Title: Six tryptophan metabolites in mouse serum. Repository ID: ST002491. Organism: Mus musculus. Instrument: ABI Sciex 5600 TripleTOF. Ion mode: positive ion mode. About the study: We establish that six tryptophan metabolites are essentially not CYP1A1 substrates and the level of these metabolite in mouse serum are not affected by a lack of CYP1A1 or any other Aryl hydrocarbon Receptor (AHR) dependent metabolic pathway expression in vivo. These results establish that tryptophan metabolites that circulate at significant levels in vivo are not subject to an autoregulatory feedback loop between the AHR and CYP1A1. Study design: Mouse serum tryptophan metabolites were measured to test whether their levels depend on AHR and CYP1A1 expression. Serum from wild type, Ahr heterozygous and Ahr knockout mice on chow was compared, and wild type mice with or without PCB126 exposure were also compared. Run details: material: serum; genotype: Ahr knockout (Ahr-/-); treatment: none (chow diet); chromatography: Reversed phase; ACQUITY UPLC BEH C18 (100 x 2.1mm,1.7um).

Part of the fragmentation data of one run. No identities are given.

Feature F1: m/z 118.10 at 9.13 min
ions = [(55.9334,19),(58.0649,100),(59.0729,22),(71.9286,34),(72.9364,92),(89.9408,26)]

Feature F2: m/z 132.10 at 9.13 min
ions = [(55.9343,25),(62.9281,42),(71.9287,29),(72.9249,11),(72.9363,65),(73.9383,39),(89.9417,42),(90.9031,100),(90.9395,18),(103.9531,6),(113.9614,49)]

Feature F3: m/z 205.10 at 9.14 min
ions = [(121.0280,64),(143.0772,70),(146.0566,18),(149.0245,18),(187.1162,60),(188.0684,100)]

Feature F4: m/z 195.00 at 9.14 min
ions = [(77.0339,29),(93.0650,43),(107.0431,23),(107.0870,23),(109.9869,47),(119.0200,12),(121.0342,25),(149.1322,27),(163.0746,100),(177.0905,97)]

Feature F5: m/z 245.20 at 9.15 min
ions = [(245.0953,53),(245.1103,100),(245.1537,53)]

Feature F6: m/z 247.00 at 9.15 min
ions = [(55.0553,7),(97.1056,4),(125.0940,11),(128.9892,6),(157.1078,5),(171.1023,25),(228.8782,12),(229.1196,6),(229.1418,100),(232.0959,4)]

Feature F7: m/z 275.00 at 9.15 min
ions = [(91.0505,25),(125.0945,19),(132.0077,10),(144.0426,100)]

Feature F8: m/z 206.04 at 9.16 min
ions = [(71.9254,100)]

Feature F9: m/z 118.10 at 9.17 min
ions = [(55.9346,19),(58.0656,100),(59.0725,19),(59.9301,4),(71.9290,28),(72.9372,80),(76.9339,9),(89.9409,15),(98.9703,4)]

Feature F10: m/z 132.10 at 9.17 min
ions = [(55.9340,5),(62.9286,41),(71.9311,22),(72.9280,15),(72.9356,76),(73.9371,41),(86.0962,6),(89.9371,10),(90.9026,100),(113.9552,7)]

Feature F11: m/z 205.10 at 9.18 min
ions = [(65.0374,99),(118.0669,100),(121.1008,68)]

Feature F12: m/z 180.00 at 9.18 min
ions = [(120.9510,100)]

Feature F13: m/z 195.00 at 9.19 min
ions = [(95.0498,39),(144.0419,12),(149.0562,61),(163.0709,96),(163.0798,38),(167.0733,39),(177.0889,100)]

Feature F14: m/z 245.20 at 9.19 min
ions = [(245.0755,42),(245.1018,100),(245.1280,16),(245.1490,10)]

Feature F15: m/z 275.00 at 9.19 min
ions = [(86.0059,8),(125.0931,39),(144.0398,21),(144.0456,100),(213.0655,19),(219.0910,6),(257.1508,7)]

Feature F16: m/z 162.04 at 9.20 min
ions = [(70.0639,11),(73.0284,100),(98.9595,7),(116.0684,35)]

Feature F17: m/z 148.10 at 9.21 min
ions = [(61.9249,100)]

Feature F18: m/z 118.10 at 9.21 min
ions = [(55.9342,26),(58.0646,100),(59.0732,17),(59.9303,5),(71.9292,31),(72.9372,57),(76.9275,5),(89.9392,20)]

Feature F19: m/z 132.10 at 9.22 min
ions = [(55.9344,45),(62.9276,41),(71.9270,45),(72.9361,100),(73.9393,24),(89.9385,4),(90.9026,91),(90.9406,26),(103.9550,46),(113.9575,14)]

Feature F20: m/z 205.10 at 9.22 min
ions = [(118.0650,30),(121.0287,10),(144.0885,55),(145.9158,100),(159.1204,35)]

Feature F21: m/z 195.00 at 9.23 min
ions = [(77.0404,100),(91.0601,26),(149.0959,34),(163.0816,53),(177.0842,28)]

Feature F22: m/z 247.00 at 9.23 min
ions = [(55.0558,5),(57.0691,5),(83.0838,6),(97.0677,6),(97.1050,27),(107.0854,5),(125.0959,15),(171.1025,34),(201.1014,12),(229.1441,100),(229.1657,13)]

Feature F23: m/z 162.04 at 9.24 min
ions = [(70.0633,18),(73.0295,100),(105.0676,9),(116.0692,46),(134.0713,7),(144.0538,8)]

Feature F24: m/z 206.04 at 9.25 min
ions = [(55.9386,100),(73.0305,33),(88.0775,36),(160.0986,97),(188.0207,26)]

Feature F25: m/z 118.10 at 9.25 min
ions = [(55.9336,20),(58.0651,100),(58.9105,6),(59.0722,22),(71.9283,41),(72.9368,90),(76.9336,6),(89.9388,32)]

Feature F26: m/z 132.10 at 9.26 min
ions = [(55.9344,31),(62.9286,57),(62.9884,11),(71.9277,51),(72.9329,71),(72.9404,40),(72.9464,12),(73.9377,97),(89.9396,40),(90.9019,100),(90.9440,4),(103.9528,5),(113.9553,10),(113.9742,15)]

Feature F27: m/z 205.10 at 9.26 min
ions = [(55.0271,8),(77.0401,5),(130.9244,9),(130.9693,18),(146.0621,85),(149.0235,100),(158.9282,20),(188.0740,14)]

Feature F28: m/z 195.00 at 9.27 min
ions = [(51.0222,44),(79.0503,14),(95.0520,45),(95.0878,15),(135.1158,81),(149.0726,57),(153.8629,38),(167.0761,100)]

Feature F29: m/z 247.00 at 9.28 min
ions = [(97.0955,5),(171.1041,44),(229.1439,100)]

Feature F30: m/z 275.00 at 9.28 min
ions = [(86.0058,5),(116.0488,14),(132.0109,9),(144.0441,100)]

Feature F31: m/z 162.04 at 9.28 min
ions = [(70.0655,20),(73.0279,100),(116.0708,39)]

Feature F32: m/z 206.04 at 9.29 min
ions = [(120.0456,12),(160.0902,100)]

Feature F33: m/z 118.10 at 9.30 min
ions = [(55.9339,29),(56.0523,7),(58.0646,100),(59.0736,31),(71.9294,24),(72.9370,69),(76.9328,4),(89.9397,20)]

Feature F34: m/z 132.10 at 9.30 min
ions = [(55.9348,41),(62.9286,68),(71.9285,20),(72.9296,100),(72.9407,46),(73.9383,61),(73.9552,23),(86.0946,19),(89.9388,19),(90.9039,56),(90.9432,81),(103.9530,21),(113.9616,14)]

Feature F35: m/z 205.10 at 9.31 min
ions = [(118.0634,21),(130.9276,11),(146.0567,35),(148.9368,12),(149.0197,100),(171.9557,51)]

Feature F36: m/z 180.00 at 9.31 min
ions = [(180.0971,33),(180.1123,100)]

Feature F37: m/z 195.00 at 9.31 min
ions = [(91.0506,33),(95.0570,100),(121.0631,38),(135.0811,26),(153.1313,42),(163.0724,87),(177.0912,76)]

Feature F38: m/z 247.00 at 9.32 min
ions = [(97.0999,7),(110.0722,12),(125.0560,15),(156.0808,14),(171.1037,40),(229.1402,100)]

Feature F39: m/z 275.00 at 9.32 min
ions = [(86.0051,5),(116.0493,11),(132.0121,8),(144.0445,100)]

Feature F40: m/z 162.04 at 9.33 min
ions = [(57.9348,8),(70.0638,23),(73.0278,100),(116.0693,52)]

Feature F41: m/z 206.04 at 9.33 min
ions = [(55.9350,30),(72.9335,11),(73.0294,23),(160.0959,100),(160.1122,50),(189.0715,54)]

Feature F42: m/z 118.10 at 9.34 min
ions = [(55.9337,25),(58.0651,100),(59.0724,33),(71.9275,24),(72.9373,73),(89.9421,9)]

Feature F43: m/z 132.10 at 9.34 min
ions = [(55.9340,40),(56.9360,33),(62.9275,83),(71.9310,40),(72.9274,33),(72.9358,86),(73.9370,60),(86.0918,35),(88.9554,24),(89.9432,33),(90.9040,100),(90.9359,58),(103.9574,38),(132.1019,29)]

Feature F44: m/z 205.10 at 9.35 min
ions = [(65.0410,19),(91.0507,100),(107.0512,12),(118.0710,51),(131.0930,93),(142.0693,55),(145.0952,28),(149.0263,85),(159.0815,44),(159.1197,29),(177.1305,62),(186.9695,48)]

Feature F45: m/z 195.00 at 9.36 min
ions = [(67.0537,16),(77.0369,65),(93.0688,19),(95.0468,28),(95.0817,25),(107.0878,20),(121.0805,21),(135.1072,15),(135.1161,26),(136.0506,30),(139.0454,15),(163.0719,50),(165.0747,100),(177.1333,26)]

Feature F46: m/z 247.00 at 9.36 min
ions = [(69.0688,7),(125.0999,19),(129.0722,7),(143.0701,7),(149.0599,5),(153.0963,15),(171.1010,27),(173.0958,11),(229.1429,100),(229.1622,16)]

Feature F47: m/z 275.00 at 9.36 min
ions = [(116.0488,9),(132.0115,5),(144.0434,100),(157.0862,5),(257.1677,5)]

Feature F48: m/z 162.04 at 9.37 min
ions = [(55.9342,6),(69.9350,6),(70.0628,13),(73.0281,100),(116.0693,36),(134.0690,10),(144.0616,4),(144.0726,6)]

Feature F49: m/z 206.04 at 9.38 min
ions = [(55.9350,19),(73.0258,43),(177.9251,100)]

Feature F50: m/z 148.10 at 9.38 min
ions = [(148.0422,100),(148.1075,33),(148.1230,33)]

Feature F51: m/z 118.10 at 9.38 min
ions = [(55.9340,14),(58.0642,100),(59.0725,34),(71.9293,24),(72.9365,63),(76.9323,6),(89.9403,22)]

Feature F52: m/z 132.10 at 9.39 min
ions = [(55.9337,16),(56.9360,18),(62.9326,29),(71.9305,32),(72.9347,100),(73.9361,49),(89.9391,23),(90.9047,58),(90.9396,47),(103.9569,24),(113.9608,13)]

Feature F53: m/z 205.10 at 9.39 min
ions = [(55.9371,31),(146.0618,49),(149.0220,100)]

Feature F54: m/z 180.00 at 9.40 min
ions = [(180.1036,100)]

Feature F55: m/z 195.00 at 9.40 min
ions = [(77.0403,100),(79.0530,41),(81.0667,26),(91.0530,82),(93.0692,67),(93.0740,52),(121.0778,31),(131.0850,33),(133.1051,25),(135.1176,70),(159.1144,63),(163.0686,55),(163.0788,41),(177.0976,28)]

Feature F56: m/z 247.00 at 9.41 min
ions = [(55.0512,7),(97.0989,15),(107.0812,7),(124.0843,6),(155.0701,5),(229.1437,100)]

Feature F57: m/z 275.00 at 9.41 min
ions = [(55.0532,14),(86.0081,11),(116.0454,8),(124.0799,7),(131.0874,15),(132.0150,17),(144.0454,100),(157.0802,10),(157.0877,25),(177.9453,6),(229.1654,10),(257.1611,5),(259.9791,8)]

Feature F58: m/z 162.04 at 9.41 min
ions = [(70.0642,9),(73.0272,100),(99.9692,6),(116.0633,7),(116.0713,7),(144.0666,10)]

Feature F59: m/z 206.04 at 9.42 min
ions = [(73.0299,100),(146.8877,49)]

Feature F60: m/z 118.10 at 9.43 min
ions = [(55.9335,18),(58.0647,100),(59.0723,25),(71.9295,24),(72.9369,47),(76.9349,4),(89.9390,14)]
